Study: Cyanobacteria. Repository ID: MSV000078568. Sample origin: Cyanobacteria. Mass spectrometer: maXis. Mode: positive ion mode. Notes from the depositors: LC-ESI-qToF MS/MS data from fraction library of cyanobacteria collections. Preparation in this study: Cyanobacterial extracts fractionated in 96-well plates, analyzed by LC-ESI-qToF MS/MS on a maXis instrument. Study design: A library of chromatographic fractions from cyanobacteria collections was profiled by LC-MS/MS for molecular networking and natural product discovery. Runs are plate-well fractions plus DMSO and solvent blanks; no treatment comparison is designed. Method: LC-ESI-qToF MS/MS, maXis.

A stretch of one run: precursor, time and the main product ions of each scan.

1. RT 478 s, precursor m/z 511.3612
511.359 (rel. 100)
508.574 (rel. 17)
409.256 (rel. 15)
391.247 (rel. 13)
509.336 (rel. 11)
373.210 (rel. 10)
509.587 (rel. 10)
491.330 (rel. 10)
493.344 (rel. 9)
410.268 (rel. 9)
508.334 (rel. 9)
143.031 (rel. 9)
367.236 (rel. 9)
492.230 (rel. 8)
225.121 (rel. 8)
255.116 (rel. 8)
466.208 (rel. 8)
430.287 (rel. 7)

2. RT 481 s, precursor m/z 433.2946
433.292 (rel. 100)
415.282 (rel. 14)
416.278 (rel. 11)
207.103 (rel. 6)
226.954 (rel. 6)
349.219 (rel. 5)
337.211 (rel. 4)
365.203 (rel. 4)
382.189 (rel. 4)
431.791 (rel. 4)
176.155 (rel. 4)
260.812 (rel. 4)
269.187 (rel. 4)
335.220 (rel. 4)
141.165 (rel. 4)
347.217 (rel. 3)
217.116 (rel. 3)
247.101 (rel. 3)

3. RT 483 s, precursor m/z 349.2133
349.211 (rel. 100)
347.187 (rel. 11)
347.041 (rel. 8)
139.078 (rel. 7)
249.891 (rel. 6)
277.161 (rel. 6)
141.071 (rel. 6)
175.140 (rel. 6)
294.681 (rel. 6)
347.141 (rel. 6)
187.027 (rel. 6)
301.220 (rel. 6)
115.069 (rel. 6)
149.084 (rel. 6)
222.136 (rel. 6)
250.143 (rel. 6)
185.122 (rel. 6)
305.247 (rel. 6)

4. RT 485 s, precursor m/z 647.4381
343.195 (rel. 100)
361.207 (rel. 39)
344.198 (rel. 27)
362.208 (rel. 7)
647.433 (rel. 5)
327.217 (rel. 3)
644.393 (rel. 3)
345.198 (rel. 2)
343.038 (rel. 2)
347.183 (rel. 2)
342.191 (rel. 2)
367.196 (rel. 2)
365.271 (rel. 2)
626.276 (rel. 2)
308.229 (rel. 2)
384.224 (rel. 2)
292.209 (rel. 2)
364.243 (rel. 2)

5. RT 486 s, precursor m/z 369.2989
369.298 (rel. 100)
367.168 (rel. 17)
367.278 (rel. 9)
299.191 (rel. 4)
137.132 (rel. 4)
259.240 (rel. 3)
123.117 (rel. 3)
159.122 (rel. 2)
218.135 (rel. 2)
231.164 (rel. 2)
189.091 (rel. 2)
213.108 (rel. 2)
343.190 (rel. 2)
161.143 (rel. 2)
260.170 (rel. 2)
147.119 (rel. 2)
165.028 (rel. 2)
197.131 (rel. 2)

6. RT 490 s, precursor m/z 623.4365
343.194 (rel. 100)
344.195 (rel. 53)
547.234 (rel. 20)
361.199 (rel. 20)
621.406 (rel. 15)
362.212 (rel. 15)
605.447 (rel. 12)
575.225 (rel. 11)
325.209 (rel. 11)
363.199 (rel. 10)
321.229 (rel. 9)
342.701 (rel. 8)
395.338 (rel. 8)
153.029 (rel. 8)
285.160 (rel. 8)
219.173 (rel. 7)
604.462 (rel. 7)
337.160 (rel. 7)

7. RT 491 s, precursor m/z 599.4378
319.193 (rel. 100)
337.203 (rel. 84)
320.197 (rel. 31)
343.192 (rel. 19)
355.214 (rel. 18)
338.211 (rel. 16)
599.430 (rel. 15)
254.115 (rel. 11)
462.180 (rel. 11)
263.231 (rel. 10)
310.862 (rel. 9)
359.205 (rel. 9)
369.969 (rel. 9)
325.211 (rel. 9)
355.189 (rel. 9)
596.296 (rel. 9)
312.678 (rel. 8)
516.295 (rel. 8)

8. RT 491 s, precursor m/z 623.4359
343.192 (rel. 100)
361.197 (rel. 32)
325.213 (rel. 24)
343.234 (rel. 18)
344.196 (rel. 16)
621.405 (rel. 16)
547.235 (rel. 13)
451.202 (rel. 11)
159.119 (rel. 11)
363.285 (rel. 11)
423.169 (rel. 11)
295.202 (rel. 11)
342.230 (rel. 11)
350.202 (rel. 11)
360.078 (rel. 10)
226.949 (rel. 10)
521.278 (rel. 10)
345.209 (rel. 10)

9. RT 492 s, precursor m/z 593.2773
593.275 (rel. 100)
343.190 (rel. 15)
565.267 (rel. 8)
565.245 (rel. 7)
550.300 (rel. 7)
491.203 (rel. 7)
287.153 (rel. 6)
575.343 (rel. 6)
549.282 (rel. 6)
566.286 (rel. 6)
590.457 (rel. 6)
337.208 (rel. 5)
465.217 (rel. 5)
299.158 (rel. 5)
313.192 (rel. 5)
477.185 (rel. 5)
372.227 (rel. 5)
464.206 (rel. 5)

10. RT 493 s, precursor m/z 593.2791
593.274 (rel. 100)
465.227 (rel. 7)
590.390 (rel. 6)
565.276 (rel. 5)
505.249 (rel. 4)
548.243 (rel. 4)
343.198 (rel. 4)
549.286 (rel. 4)
566.248 (rel. 4)
312.225 (rel. 4)
381.259 (rel. 4)
550.290 (rel. 4)
503.234 (rel. 4)
360.169 (rel. 3)
441.301 (rel. 3)
479.293 (rel. 3)
565.233 (rel. 3)
443.289 (rel. 3)

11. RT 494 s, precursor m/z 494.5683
494.568 (rel. 100)
352.250 (rel. 11)
226.948 (rel. 10)
395.272 (rel. 9)
193.041 (rel. 8)
475.740 (rel. 8)
338.741 (rel. 8)
344.686 (rel. 8)
268.136 (rel. 7)
328.186 (rel. 7)
349.198 (rel. 7)
262.228 (rel. 7)
239.126 (rel. 7)
265.085 (rel. 7)
109.099 (rel. 7)
342.255 (rel. 7)
391.230 (rel. 7)
461.376 (rel. 7)

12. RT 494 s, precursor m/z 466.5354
466.532 (rel. 100)
370.219 (rel. 14)
163.016 (rel. 11)
179.065 (rel. 10)
149.028 (rel. 10)
297.189 (rel. 10)
311.669 (rel. 10)
337.215 (rel. 10)
427.340 (rel. 10)
288.163 (rel. 9)
184.058 (rel. 9)
287.109 (rel. 9)
183.119 (rel. 9)
190.091 (rel. 8)
193.157 (rel. 8)
291.140 (rel. 8)
355.959 (rel. 8)
132.994 (rel. 8)

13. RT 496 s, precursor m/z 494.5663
494.568 (rel. 100)
391.251 (rel. 26)
475.349 (rel. 21)
427.340 (rel. 13)
288.927 (rel. 11)
351.255 (rel. 11)
223.086 (rel. 9)
472.361 (rel. 9)
415.281 (rel. 9)
288.904 (rel. 9)
333.214 (rel. 9)
476.347 (rel. 9)
352.242 (rel. 8)
233.199 (rel. 8)
285.813 (rel. 8)
349.221 (rel. 8)
350.242 (rel. 8)
341.667 (rel. 8)

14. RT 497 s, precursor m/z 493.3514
493.347 (rel. 100)
393.262 (rel. 33)
391.237 (rel. 33)
156.038 (rel. 30)
476.345 (rel. 27)
427.346 (rel. 25)
288.920 (rel. 24)
350.238 (rel. 24)
392.236 (rel. 22)
124.990 (rel. 22)
263.157 (rel. 21)
476.204 (rel. 21)
210.902 (rel. 21)
140.067 (rel. 20)
230.114 (rel. 20)
226.167 (rel. 20)
337.160 (rel. 19)
300.154 (rel. 19)

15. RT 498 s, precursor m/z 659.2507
659.245 (rel. 100)
657.415 (rel. 11)
375.221 (rel. 11)
405.241 (rel. 9)
357.195 (rel. 8)
299.195 (rel. 6)
508.191 (rel. 6)
117.088 (rel. 6)
226.961 (rel. 6)
229.161 (rel. 5)
245.118 (rel. 5)
237.215 (rel. 5)
267.267 (rel. 5)
395.208 (rel. 5)
497.258 (rel. 5)
374.169 (rel. 5)
377.160 (rel. 5)
550.818 (rel. 5)

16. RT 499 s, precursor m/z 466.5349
466.533 (rel. 100)
365.267 (rel. 16)
431.275 (rel. 16)
463.288 (rel. 14)
433.293 (rel. 14)
140.112 (rel. 11)
463.318 (rel. 11)
237.884 (rel. 11)
356.244 (rel. 11)
263.166 (rel. 10)
432.283 (rel. 10)
175.076 (rel. 10)
343.197 (rel. 9)
447.309 (rel. 9)
104.995 (rel. 9)
386.293 (rel. 9)
242.161 (rel. 9)
429.358 (rel. 9)

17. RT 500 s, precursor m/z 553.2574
553.254 (rel. 100)
299.194 (rel. 25)
550.253 (rel. 16)
300.201 (rel. 10)
551.258 (rel. 7)
123.117 (rel. 6)
550.428 (rel. 6)
551.368 (rel. 6)
129.084 (rel. 5)
532.244 (rel. 5)
213.177 (rel. 5)
321.122 (rel. 4)
379.253 (rel. 4)
453.277 (rel. 4)
109.066 (rel. 4)
309.145 (rel. 4)
349.183 (rel. 4)
550.146 (rel. 4)

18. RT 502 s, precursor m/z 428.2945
428.293 (rel. 100)
392.297 (rel. 11)
317.245 (rel. 11)
180.126 (rel. 10)
345.246 (rel. 9)
420.819 (rel. 9)
363.217 (rel. 8)
138.066 (rel. 8)
127.077 (rel. 7)
219.150 (rel. 7)
159.106 (rel. 7)
142.084 (rel. 7)
148.116 (rel. 7)
177.126 (rel. 7)
215.135 (rel. 7)
370.770 (rel. 7)
387.176 (rel. 7)
187.144 (rel. 7)

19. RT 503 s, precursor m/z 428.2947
428.293 (rel. 100)
426.298 (rel. 6)
391.277 (rel. 6)
226.956 (rel. 5)
345.242 (rel. 5)
348.266 (rel. 4)
303.230 (rel. 3)
425.286 (rel. 3)
383.252 (rel. 3)
245.824 (rel. 3)
389.292 (rel. 2)
225.088 (rel. 2)
125.064 (rel. 2)
278.216 (rel. 2)
411.311 (rel. 2)
425.323 (rel. 2)
256.105 (rel. 2)
279.229 (rel. 2)

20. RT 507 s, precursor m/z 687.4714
355.228 (rel. 100)
356.229 (rel. 21)
357.226 (rel. 12)
666.390 (rel. 9)
390.196 (rel. 9)
638.165 (rel. 7)
378.804 (rel. 7)
327.675 (rel. 6)
474.695 (rel. 6)
434.198 (rel. 6)
129.064 (rel. 6)
275.702 (rel. 6)
227.144 (rel. 6)
344.136 (rel. 6)
209.103 (rel. 5)
253.131 (rel. 5)
109.035 (rel. 5)
245.119 (rel. 5)

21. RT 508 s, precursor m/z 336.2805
336.277 (rel. 100)
334.301 (rel. 7)
334.276 (rel. 6)
99.961 (rel. 5)
190.069 (rel. 5)
196.170 (rel. 5)
299.243 (rel. 5)
155.008 (rel. 4)
205.044 (rel. 4)
239.231 (rel. 4)
290.228 (rel. 4)
241.245 (rel. 4)
329.237 (rel. 4)
317.217 (rel. 4)
297.220 (rel. 4)
321.818 (rel. 4)
187.135 (rel. 4)
131.005 (rel. 4)

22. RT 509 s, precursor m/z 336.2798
336.279 (rel. 100)
131.001 (rel. 8)
334.303 (rel. 7)
317.233 (rel. 4)
317.304 (rel. 4)
187.128 (rel. 4)
181.814 (rel. 3)
305.196 (rel. 3)
294.188 (rel. 3)
226.045 (rel. 3)
188.137 (rel. 3)
196.144 (rel. 3)
224.149 (rel. 3)
305.082 (rel. 3)
222.068 (rel. 3)
328.104 (rel. 3)
180.121 (rel. 3)
204.859 (rel. 3)

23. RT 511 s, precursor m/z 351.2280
98.976 (rel. 100)
302.206 (rel. 75)
256.810 (rel. 72)
216.120 (rel. 67)
235.206 (rel. 61)
241.227 (rel. 61)
309.183 (rel. 61)
156.004 (rel. 59)
245.225 (rel. 59)
337.212 (rel. 57)
349.340 (rel. 56)
155.103 (rel. 54)
250.728 (rel. 54)
326.207 (rel. 53)
195.071 (rel. 52)
253.123 (rel. 52)
313.207 (rel. 52)
182.864 (rel. 51)

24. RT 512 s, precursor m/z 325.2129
325.212 (rel. 100)
255.147 (rel. 7)
214.108 (rel. 6)
289.909 (rel. 6)
303.668 (rel. 6)
323.344 (rel. 6)
193.072 (rel. 6)
304.716 (rel. 6)
121.102 (rel. 6)
151.145 (rel. 6)
163.138 (rel. 6)
208.938 (rel. 6)
221.223 (rel. 6)
239.111 (rel. 6)
109.101 (rel. 5)
182.138 (rel. 5)
286.904 (rel. 5)
287.315 (rel. 5)

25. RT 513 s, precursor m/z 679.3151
679.313 (rel. 100)
325.210 (rel. 22)
677.461 (rel. 16)
365.273 (rel. 16)
616.269 (rel. 15)
339.288 (rel. 14)
360.291 (rel. 14)
339.203 (rel. 12)
575.267 (rel. 12)
604.273 (rel. 12)
677.426 (rel. 11)
547.279 (rel. 11)
675.404 (rel. 10)
528.721 (rel. 10)
421.755 (rel. 10)
575.687 (rel. 9)
677.502 (rel. 9)
391.695 (rel. 9)

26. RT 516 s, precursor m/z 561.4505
561.447 (rel. 100)
559.414 (rel. 22)
288.922 (rel. 7)
293.113 (rel. 6)
559.894 (rel. 4)
491.802 (rel. 4)
411.271 (rel. 4)
235.169 (rel. 4)
291.976 (rel. 4)
313.200 (rel. 4)
326.127 (rel. 4)
520.810 (rel. 4)
173.138 (rel. 4)
213.055 (rel. 4)
553.812 (rel. 3)
277.032 (rel. 3)
405.303 (rel. 3)
435.268 (rel. 3)

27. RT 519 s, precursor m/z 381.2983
381.297 (rel. 100)
379.281 (rel. 23)
161.130 (rel. 7)
337.183 (rel. 6)
125.840 (rel. 6)
134.091 (rel. 6)
247.243 (rel. 6)
122.097 (rel. 5)
151.150 (rel. 5)
313.219 (rel. 5)
181.015 (rel. 5)
357.151 (rel. 5)
189.039 (rel. 5)
203.180 (rel. 5)
137.132 (rel. 5)
207.153 (rel. 5)
278.901 (rel. 5)
329.230 (rel. 5)

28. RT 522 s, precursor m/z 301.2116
301.211 (rel. 100)
258.252 (rel. 40)
257.249 (rel. 13)
251.142 (rel. 12)
299.193 (rel. 12)
96.091 (rel. 10)
279.882 (rel. 9)
124.117 (rel. 9)
138.136 (rel. 9)
281.138 (rel. 9)
112.122 (rel. 9)
259.138 (rel. 9)
275.256 (rel. 9)
225.169 (rel. 8)
290.163 (rel. 8)
219.097 (rel. 8)
240.242 (rel. 8)
174.908 (rel. 7)

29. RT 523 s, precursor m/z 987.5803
673.261 (rel. 100)
674.263 (rel. 65)
675.270 (rel. 20)
985.649 (rel. 14)
676.286 (rel. 13)
985.531 (rel. 8)
673.372 (rel. 8)
628.233 (rel. 7)
301.219 (rel. 7)
311.161 (rel. 7)
735.824 (rel. 7)
149.096 (rel. 7)
593.366 (rel. 7)
655.257 (rel. 7)
52.962 (rel. 7)
467.662 (rel. 6)
561.030 (rel. 6)
313.188 (rel. 6)

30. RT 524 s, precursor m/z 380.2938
380.291 (rel. 100)
295.197 (rel. 12)
313.205 (rel. 10)
337.307 (rel. 9)
332.220 (rel. 5)
331.220 (rel. 5)
378.299 (rel. 4)
215.182 (rel. 4)
189.094 (rel. 3)
296.197 (rel. 3)
147.116 (rel. 3)
314.230 (rel. 2)
313.253 (rel. 2)
316.273 (rel. 2)
247.237 (rel. 2)
255.215 (rel. 2)
378.061 (rel. 2)
131.082 (rel. 2)

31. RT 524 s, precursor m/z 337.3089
337.308 (rel. 100)
295.197 (rel. 29)
313.206 (rel. 25)
294.236 (rel. 24)
257.248 (rel. 13)
295.238 (rel. 11)
312.242 (rel. 10)
276.220 (rel. 8)
285.225 (rel. 8)
332.218 (rel. 8)
297.319 (rel. 7)
335.225 (rel. 7)
111.115 (rel. 7)
285.724 (rel. 7)
331.214 (rel. 6)
294.766 (rel. 6)
296.727 (rel. 6)
303.237 (rel. 6)

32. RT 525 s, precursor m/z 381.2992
381.299 (rel. 100)
379.283 (rel. 62)
313.206 (rel. 5)
331.216 (rel. 4)
295.193 (rel. 4)
301.216 (rel. 3)
360.251 (rel. 2)
332.221 (rel. 1)
296.200 (rel. 1)
237.109 (rel. 1)
378.340 (rel. 1)
314.210 (rel. 1)
204.145 (rel. 1)
223.137 (rel. 1)
311.667 (rel. 1)
286.120 (rel. 1)
378.875 (rel. 1)
379.415 (rel. 1)

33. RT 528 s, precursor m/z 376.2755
295.198 (rel. 100)
354.280 (rel. 86)
335.290 (rel. 81)
355.286 (rel. 75)
331.216 (rel. 66)
337.318 (rel. 62)
354.776 (rel. 56)
376.271 (rel. 56)
176.131 (rel. 43)
341.741 (rel. 41)
301.301 (rel. 40)
313.250 (rel. 40)
198.127 (rel. 40)
339.295 (rel. 40)
359.324 (rel. 37)
368.261 (rel. 37)
155.054 (rel. 36)
265.257 (rel. 36)

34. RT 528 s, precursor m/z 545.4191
545.415 (rel. 100)
388.824 (rel. 5)
263.131 (rel. 4)
388.312 (rel. 4)
121.093 (rel. 4)
155.182 (rel. 4)
210.209 (rel. 3)
390.298 (rel. 3)
252.968 (rel. 3)
438.917 (rel. 3)
526.814 (rel. 3)
387.315 (rel. 3)
246.123 (rel. 3)
502.308 (rel. 3)
221.152 (rel. 3)
338.195 (rel. 3)
358.125 (rel. 3)
445.934 (rel. 3)

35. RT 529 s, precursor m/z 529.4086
529.405 (rel. 100)
515.247 (rel. 34)
500.218 (rel. 18)
505.266 (rel. 13)
238.929 (rel. 9)
167.007 (rel. 9)
473.277 (rel. 9)
311.013 (rel. 9)
458.242 (rel. 9)
488.422 (rel. 9)
479.372 (rel. 8)
349.247 (rel. 8)
422.679 (rel. 8)
254.912 (rel. 8)
489.232 (rel. 8)
159.114 (rel. 8)
277.174 (rel. 8)
303.162 (rel. 8)

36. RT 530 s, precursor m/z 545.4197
545.415 (rel. 100)
388.816 (rel. 7)
521.241 (rel. 4)
364.130 (rel. 4)
245.115 (rel. 4)
390.348 (rel. 4)
493.342 (rel. 3)
147.122 (rel. 3)
293.699 (rel. 3)
389.197 (rel. 3)
460.214 (rel. 3)
166.036 (rel. 3)
189.085 (rel. 3)
399.178 (rel. 3)
346.043 (rel. 3)
388.392 (rel. 3)
503.229 (rel. 3)
185.102 (rel. 3)

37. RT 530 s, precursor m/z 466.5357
466.532 (rel. 100)
288.205 (rel. 16)
419.265 (rel. 13)
289.208 (rel. 11)
341.295 (rel. 10)
340.277 (rel. 10)
296.911 (rel. 9)
308.717 (rel. 9)
355.279 (rel. 9)
297.185 (rel. 9)
361.284 (rel. 9)
158.021 (rel. 8)
341.788 (rel. 8)
165.094 (rel. 8)
308.078 (rel. 8)
453.696 (rel. 8)
239.150 (rel. 8)
443.164 (rel. 8)

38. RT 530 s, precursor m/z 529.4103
529.404 (rel. 100)
515.243 (rel. 67)
500.212 (rel. 23)
487.236 (rel. 14)
145.101 (rel. 13)
516.242 (rel. 10)
325.214 (rel. 10)
505.255 (rel. 10)
278.132 (rel. 8)
184.099 (rel. 7)
389.224 (rel. 7)
355.294 (rel. 7)
184.134 (rel. 7)
511.706 (rel. 7)
231.103 (rel. 6)
288.152 (rel. 6)
486.195 (rel. 6)
309.116 (rel. 6)

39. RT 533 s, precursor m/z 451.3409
139.037 (rel. 100)
451.343 (rel. 23)
224.101 (rel. 19)
449.340 (rel. 14)
295.196 (rel. 13)
353.301 (rel. 13)
377.314 (rel. 11)
228.069 (rel. 11)
155.065 (rel. 11)
140.041 (rel. 10)
86.889 (rel. 10)
247.246 (rel. 10)
311.754 (rel. 10)
347.171 (rel. 10)
105.071 (rel. 10)
371.135 (rel. 10)
154.025 (rel. 9)
254.245 (rel. 9)

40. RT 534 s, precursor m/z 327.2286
325.275 (rel. 100)
266.251 (rel. 47)
248.244 (rel. 43)
313.203 (rel. 43)
265.249 (rel. 39)
325.163 (rel. 33)
284.949 (rel. 32)
163.154 (rel. 30)
173.225 (rel. 30)
181.159 (rel. 29)
223.211 (rel. 28)
135.116 (rel. 27)
314.250 (rel. 27)
221.155 (rel. 26)
111.077 (rel. 25)
186.029 (rel. 25)
284.289 (rel. 25)
295.182 (rel. 25)

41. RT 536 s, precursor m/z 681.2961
681.291 (rel. 100)
353.301 (rel. 70)
563.265 (rel. 22)
663.282 (rel. 18)
518.219 (rel. 16)
517.229 (rel. 14)
354.306 (rel. 13)
580.264 (rel. 13)
664.286 (rel. 10)
327.227 (rel. 9)
368.297 (rel. 9)
589.250 (rel. 8)
436.210 (rel. 8)
399.227 (rel. 8)
267.179 (rel. 8)
480.175 (rel. 8)
533.245 (rel. 7)
529.751 (rel. 7)

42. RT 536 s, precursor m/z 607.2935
607.289 (rel. 100)
327.224 (rel. 68)
533.251 (rel. 32)
321.214 (rel. 22)
534.239 (rel. 17)
460.225 (rel. 17)
339.217 (rel. 17)
535.277 (rel. 15)
463.264 (rel. 14)
447.227 (rel. 14)
550.263 (rel. 12)
340.223 (rel. 11)
448.234 (rel. 10)
338.148 (rel. 10)
519.235 (rel. 9)
327.274 (rel. 9)
162.943 (rel. 9)
185.129 (rel. 9)

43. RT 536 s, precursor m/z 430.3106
430.307 (rel. 100)
321.244 (rel. 22)
349.273 (rel. 15)
427.336 (rel. 11)
226.953 (rel. 11)
389.207 (rel. 10)
165.097 (rel. 10)
395.066 (rel. 10)
425.220 (rel. 10)
350.279 (rel. 10)
357.673 (rel. 9)
427.297 (rel. 9)
189.014 (rel. 9)
135.116 (rel. 8)
144.102 (rel. 8)
165.053 (rel. 8)
353.310 (rel. 8)
228.235 (rel. 7)

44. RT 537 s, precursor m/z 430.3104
430.308 (rel. 100)
226.953 (rel. 20)
327.291 (rel. 16)
427.341 (rel. 11)
288.209 (rel. 10)
349.271 (rel. 9)
144.102 (rel. 9)
427.301 (rel. 8)
392.297 (rel. 7)
321.245 (rel. 7)
353.305 (rel. 6)
322.238 (rel. 6)
411.370 (rel. 5)
350.274 (rel. 5)
365.294 (rel. 5)
305.106 (rel. 5)
354.297 (rel. 5)
383.276 (rel. 5)

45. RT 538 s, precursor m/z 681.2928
353.302 (rel. 100)
354.304 (rel. 32)
681.296 (rel. 21)
203.142 (rel. 16)
353.246 (rel. 12)
183.783 (rel. 11)
354.093 (rel. 11)
334.152 (rel. 11)
535.259 (rel. 11)
677.440 (rel. 10)
139.040 (rel. 10)
433.340 (rel. 10)
444.846 (rel. 10)
137.064 (rel. 10)
560.262 (rel. 10)
263.128 (rel. 9)
423.224 (rel. 9)
515.210 (rel. 9)

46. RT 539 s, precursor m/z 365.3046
365.302 (rel. 100)
339.227 (rel. 17)
226.951 (rel. 10)
135.114 (rel. 9)
158.962 (rel. 8)
190.138 (rel. 7)
192.097 (rel. 7)
347.286 (rel. 7)
326.736 (rel. 7)
201.091 (rel. 7)
356.279 (rel. 7)
310.701 (rel. 7)
313.204 (rel. 7)
280.852 (rel. 6)
345.353 (rel. 6)
199.125 (rel. 6)
332.281 (rel. 6)
135.056 (rel. 6)

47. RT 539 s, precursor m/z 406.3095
406.309 (rel. 100)
321.213 (rel. 13)
339.216 (rel. 10)
360.329 (rel. 9)
179.105 (rel. 8)
144.101 (rel. 8)
167.149 (rel. 8)
231.091 (rel. 7)
372.804 (rel. 7)
389.308 (rel. 7)
404.210 (rel. 6)
363.185 (rel. 6)
357.226 (rel. 6)
191.083 (rel. 6)
339.302 (rel. 6)
135.079 (rel. 6)
189.159 (rel. 6)
209.229 (rel. 6)

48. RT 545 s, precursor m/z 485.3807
485.380 (rel. 100)
482.531 (rel. 25)
483.532 (rel. 15)
438.258 (rel. 11)
482.298 (rel. 11)
374.417 (rel. 9)
483.409 (rel. 9)
299.163 (rel. 9)
482.333 (rel. 8)
483.363 (rel. 8)
482.940 (rel. 8)
236.141 (rel. 8)
348.177 (rel. 8)
280.999 (rel. 8)
345.790 (rel. 7)
437.254 (rel. 7)
324.201 (rel. 7)
482.388 (rel. 7)

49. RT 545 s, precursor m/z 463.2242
461.224 (rel. 100)
463.220 (rel. 81)
381.297 (rel. 32)
382.284 (rel. 25)
201.170 (rel. 17)
159.119 (rel. 17)
239.148 (rel. 17)
241.169 (rel. 17)
329.281 (rel. 17)
454.283 (rel. 17)
228.238 (rel. 16)
167.080 (rel. 16)
353.306 (rel. 16)
257.260 (rel. 15)
142.978 (rel. 15)
331.220 (rel. 15)
309.198 (rel. 14)
178.996 (rel. 14)

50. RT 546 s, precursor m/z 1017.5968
687.280 (rel. 100)
688.283 (rel. 64)
641.236 (rel. 14)
689.283 (rel. 13)
685.433 (rel. 8)
549.112 (rel. 7)
637.302 (rel. 7)
690.280 (rel. 7)
595.206 (rel. 7)
408.274 (rel. 7)
785.341 (rel. 7)
371.235 (rel. 6)
407.334 (rel. 6)
213.120 (rel. 6)
855.498 (rel. 6)
285.168 (rel. 6)
688.794 (rel. 6)
1002.676 (rel. 6)

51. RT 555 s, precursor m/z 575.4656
575.464 (rel. 100)
226.958 (rel. 5)
573.400 (rel. 5)
207.090 (rel. 4)
388.782 (rel. 3)
572.418 (rel. 3)
572.649 (rel. 3)
193.083 (rel. 3)
271.098 (rel. 3)
375.137 (rel. 3)
446.531 (rel. 3)
557.335 (rel. 3)
208.102 (rel. 3)
220.126 (rel. 3)
243.135 (rel. 3)
336.328 (rel. 3)
559.377 (rel. 3)
151.142 (rel. 2)

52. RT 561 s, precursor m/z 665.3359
665.334 (rel. 100)
589.280 (rel. 33)
561.286 (rel. 17)
590.284 (rel. 13)
591.300 (rel. 11)
601.279 (rel. 7)
563.299 (rel. 6)
562.287 (rel. 5)
515.238 (rel. 5)
573.242 (rel. 5)
226.949 (rel. 4)
575.297 (rel. 3)
592.297 (rel. 3)
619.333 (rel. 3)
602.285 (rel. 3)
328.202 (rel. 3)
231.130 (rel. 3)
487.212 (rel. 3)

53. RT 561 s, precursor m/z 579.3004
579.293 (rel. 100)
576.471 (rel. 29)
562.298 (rel. 28)
561.283 (rel. 27)
509.380 (rel. 23)
460.230 (rel. 20)
235.124 (rel. 13)
461.226 (rel. 10)
510.378 (rel. 10)
533.244 (rel. 10)
547.242 (rel. 9)
125.099 (rel. 9)
331.248 (rel. 9)
304.113 (rel. 9)
513.231 (rel. 9)
348.333 (rel. 8)
560.319 (rel. 8)
203.136 (rel. 8)

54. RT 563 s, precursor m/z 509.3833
509.382 (rel. 100)
507.401 (rel. 3)
379.278 (rel. 2)
489.387 (rel. 2)
313.273 (rel. 1)
419.316 (rel. 1)
306.896 (rel. 1)
506.848 (rel. 1)
490.385 (rel. 1)
306.178 (rel. 1)
507.322 (rel. 1)
337.260 (rel. 1)
465.774 (rel. 1)
344.203 (rel. 1)
428.914 (rel. 1)
429.153 (rel. 1)
489.840 (rel. 1)
239.145 (rel. 1)

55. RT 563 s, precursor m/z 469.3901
466.536 (rel. 100)
467.538 (rel. 75)
469.389 (rel. 32)
466.169 (rel. 9)
131.091 (rel. 7)
139.113 (rel. 7)
382.832 (rel. 7)
412.289 (rel. 7)
149.143 (rel. 6)
428.378 (rel. 6)
467.282 (rel. 6)
200.955 (rel. 6)
369.262 (rel. 6)
97.096 (rel. 6)
333.203 (rel. 5)
467.351 (rel. 5)
382.291 (rel. 5)
402.287 (rel. 5)

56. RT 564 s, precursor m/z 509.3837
509.381 (rel. 100)
507.400 (rel. 5)
419.314 (rel. 4)
379.281 (rel. 4)
420.311 (rel. 3)
464.272 (rel. 2)
309.271 (rel. 2)
489.384 (rel. 2)
383.701 (rel. 2)
471.300 (rel. 2)
409.328 (rel. 2)
444.699 (rel. 2)
234.907 (rel. 2)
291.168 (rel. 2)
310.371 (rel. 2)
132.084 (rel. 1)
379.777 (rel. 1)
382.307 (rel. 1)

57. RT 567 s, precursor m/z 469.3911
469.387 (rel. 100)
466.531 (rel. 69)
467.534 (rel. 37)
109.099 (rel. 6)
213.148 (rel. 5)
467.373 (rel. 4)
139.117 (rel. 4)
467.315 (rel. 4)
181.078 (rel. 4)
137.129 (rel. 3)
95.088 (rel. 3)
239.803 (rel. 3)
203.883 (rel. 3)
295.972 (rel. 3)
466.402 (rel. 3)
466.684 (rel. 3)
159.094 (rel. 3)
122.101 (rel. 3)

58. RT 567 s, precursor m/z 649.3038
575.264 (rel. 100)
649.297 (rel. 99)
576.265 (rel. 31)
577.273 (rel. 20)
547.262 (rel. 18)
509.376 (rel. 16)
510.385 (rel. 16)
475.215 (rel. 14)
488.226 (rel. 12)
549.275 (rel. 12)
473.196 (rel. 11)
532.243 (rel. 10)
622.304 (rel. 10)
593.262 (rel. 10)
362.928 (rel. 9)
647.402 (rel. 9)
372.711 (rel. 8)
621.286 (rel. 8)

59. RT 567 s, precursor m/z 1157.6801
671.282 (rel. 100)
672.286 (rel. 48)
509.381 (rel. 26)
673.286 (rel. 15)
510.385 (rel. 10)
671.388 (rel. 3)
511.394 (rel. 3)
674.298 (rel. 3)
677.388 (rel. 2)
675.315 (rel. 2)
670.266 (rel. 2)
372.980 (rel. 2)
158.961 (rel. 2)
307.010 (rel. 2)
469.401 (rel. 2)
509.462 (rel. 2)
582.463 (rel. 2)
672.945 (rel. 2)

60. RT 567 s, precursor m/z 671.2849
671.280 (rel. 100)
669.456 (rel. 12)
341.232 (rel. 8)
625.269 (rel. 8)
122.098 (rel. 8)
595.495 (rel. 8)
603.331 (rel. 8)
626.338 (rel. 8)
347.255 (rel. 8)
350.158 (rel. 8)
121.098 (rel. 8)
322.975 (rel. 8)
330.013 (rel. 8)
344.158 (rel. 8)
439.159 (rel. 8)
279.941 (rel. 7)
519.225 (rel. 7)
264.916 (rel. 7)

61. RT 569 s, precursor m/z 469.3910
466.532 (rel. 100)
467.537 (rel. 74)
469.388 (rel. 65)
242.284 (rel. 11)
139.113 (rel. 9)
467.788 (rel. 9)
97.067 (rel. 7)
429.334 (rel. 7)
240.279 (rel. 7)
368.047 (rel. 7)
387.292 (rel. 7)
467.376 (rel. 7)
311.140 (rel. 6)
347.260 (rel. 6)
123.117 (rel. 6)
429.248 (rel. 6)
157.124 (rel. 5)
213.150 (rel. 5)

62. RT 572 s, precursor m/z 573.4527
573.451 (rel. 100)
509.385 (rel. 4)
549.269 (rel. 1)
549.282 (rel. 1)
213.082 (rel. 1)
460.502 (rel. 1)
520.253 (rel. 1)
447.215 (rel. 1)
525.372 (rel. 1)
558.530 (rel. 1)
571.362 (rel. 1)
227.961 (rel. 1)
525.333 (rel. 1)
569.953 (rel. 1)
233.120 (rel. 1)
505.384 (rel. 1)
231.095 (rel. 1)
289.940 (rel. 1)

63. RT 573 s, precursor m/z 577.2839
577.279 (rel. 100)
549.286 (rel. 25)
574.450 (rel. 22)
575.457 (rel. 13)
421.233 (rel. 12)
475.216 (rel. 11)
521.263 (rel. 11)
531.243 (rel. 11)
550.288 (rel. 11)
433.200 (rel. 8)
561.287 (rel. 8)
448.215 (rel. 7)
509.379 (rel. 7)
461.194 (rel. 7)
493.264 (rel. 6)
447.221 (rel. 6)
522.262 (rel. 6)
573.444 (rel. 6)

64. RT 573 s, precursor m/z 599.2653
217.104 (rel. 100)
597.364 (rel. 90)
226.957 (rel. 59)
596.419 (rel. 59)
499.005 (rel. 57)
533.257 (rel. 57)
344.849 (rel. 56)
417.201 (rel. 55)
362.925 (rel. 53)
537.268 (rel. 53)
337.241 (rel. 52)
593.264 (rel. 52)
136.078 (rel. 51)
209.111 (rel. 51)
567.422 (rel. 51)
596.949 (rel. 51)
423.305 (rel. 50)
596.515 (rel. 49)

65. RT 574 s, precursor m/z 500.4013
500.397 (rel. 100)
226.952 (rel. 19)
469.382 (rel. 14)
362.929 (rel. 13)
388.856 (rel. 9)
149.057 (rel. 8)
442.331 (rel. 8)
288.917 (rel. 8)
211.122 (rel. 8)
248.132 (rel. 8)
404.310 (rel. 8)
446.026 (rel. 8)
271.327 (rel. 8)
274.177 (rel. 8)
497.576 (rel. 8)
307.300 (rel. 7)
418.345 (rel. 7)
497.037 (rel. 7)

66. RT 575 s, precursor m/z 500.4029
500.398 (rel. 100)
226.949 (rel. 16)
483.092 (rel. 9)
455.772 (rel. 8)
360.113 (rel. 8)
386.364 (rel. 7)
158.963 (rel. 7)
362.921 (rel. 7)
470.740 (rel. 7)
471.146 (rel. 7)
79.982 (rel. 7)
175.153 (rel. 7)
423.416 (rel. 7)
469.373 (rel. 7)
399.227 (rel. 7)
497.557 (rel. 7)
436.186 (rel. 6)
194.041 (rel. 6)

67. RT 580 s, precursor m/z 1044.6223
659.281 (rel. 100)
660.287 (rel. 29)
661.296 (rel. 12)
701.289 (rel. 7)
662.289 (rel. 5)
613.474 (rel. 4)
793.397 (rel. 4)
659.799 (rel. 3)
229.117 (rel. 3)
362.929 (rel. 3)
614.250 (rel. 3)
254.293 (rel. 3)
387.225 (rel. 3)
1040.611 (rel. 3)
229.068 (rel. 3)
348.362 (rel. 3)
203.139 (rel. 3)
288.907 (rel. 3)

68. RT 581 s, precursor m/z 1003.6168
659.285 (rel. 100)
660.286 (rel. 55)
661.286 (rel. 15)
613.244 (rel. 3)
587.259 (rel. 3)
662.291 (rel. 3)
585.243 (rel. 3)
627.252 (rel. 2)
538.224 (rel. 2)
570.256 (rel. 1)
642.280 (rel. 1)
660.475 (rel. 1)
658.272 (rel. 1)
641.271 (rel. 1)
628.260 (rel. 1)
663.285 (rel. 1)
320.873 (rel. 1)
586.250 (rel. 1)

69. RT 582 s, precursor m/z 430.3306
430.329 (rel. 100)
226.952 (rel. 31)
428.364 (rel. 22)
427.357 (rel. 10)
374.290 (rel. 7)
373.791 (rel. 6)
401.291 (rel. 5)
373.313 (rel. 4)
216.111 (rel. 4)
401.258 (rel. 4)
188.098 (rel. 4)
251.182 (rel. 4)
299.203 (rel. 4)
158.962 (rel. 4)
122.110 (rel. 4)
272.965 (rel. 4)
392.311 (rel. 4)
409.376 (rel. 4)

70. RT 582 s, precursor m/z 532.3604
532.354 (rel. 100)
530.425 (rel. 29)
529.412 (rel. 17)
521.899 (rel. 14)
201.155 (rel. 12)
231.179 (rel. 11)
226.952 (rel. 10)
364.310 (rel. 10)
303.158 (rel. 10)
179.108 (rel. 10)
508.242 (rel. 10)
398.893 (rel. 9)
262.928 (rel. 9)
460.065 (rel. 9)
220.055 (rel. 9)
327.128 (rel. 9)
329.244 (rel. 9)
363.160 (rel. 9)

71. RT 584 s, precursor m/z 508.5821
508.577 (rel. 100)
373.720 (rel. 11)
123.117 (rel. 11)
488.361 (rel. 11)
335.158 (rel. 10)
256.302 (rel. 10)
465.709 (rel. 10)
465.362 (rel. 9)
506.587 (rel. 9)
313.270 (rel. 9)
270.311 (rel. 9)
426.147 (rel. 9)
208.096 (rel. 9)
266.288 (rel. 9)
145.103 (rel. 8)
165.091 (rel. 8)
375.244 (rel. 8)
136.080 (rel. 8)

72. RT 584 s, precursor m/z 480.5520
480.549 (rel. 100)
367.312 (rel. 12)
478.309 (rel. 11)
256.306 (rel. 8)
301.224 (rel. 8)
441.343 (rel. 7)
150.099 (rel. 7)
255.300 (rel. 7)
251.119 (rel. 7)
470.286 (rel. 7)
254.270 (rel. 7)
134.104 (rel. 6)
380.393 (rel. 6)
478.427 (rel. 6)
377.205 (rel. 6)
212.234 (rel. 6)
226.954 (rel. 6)
477.387 (rel. 6)

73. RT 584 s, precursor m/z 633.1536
559.263 (rel. 100)
545.251 (rel. 67)
619.292 (rel. 39)
573.252 (rel. 33)
362.930 (rel. 32)
472.220 (rel. 28)
578.286 (rel. 26)
565.282 (rel. 25)
631.442 (rel. 21)
503.231 (rel. 21)
485.228 (rel. 20)
226.950 (rel. 18)
549.279 (rel. 18)
477.227 (rel. 17)
486.206 (rel. 17)
504.255 (rel. 16)
531.255 (rel. 15)
341.223 (rel. 14)

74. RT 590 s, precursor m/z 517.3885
517.387 (rel. 100)
276.863 (rel. 6)
496.110 (rel. 6)
401.246 (rel. 6)
515.358 (rel. 5)
314.844 (rel. 5)
453.718 (rel. 5)
279.118 (rel. 5)
515.406 (rel. 5)
383.966 (rel. 4)
144.103 (rel. 4)
227.973 (rel. 4)
497.801 (rel. 4)
128.066 (rel. 4)
224.140 (rel. 4)
422.393 (rel. 4)
488.818 (rel. 4)
503.425 (rel. 4)
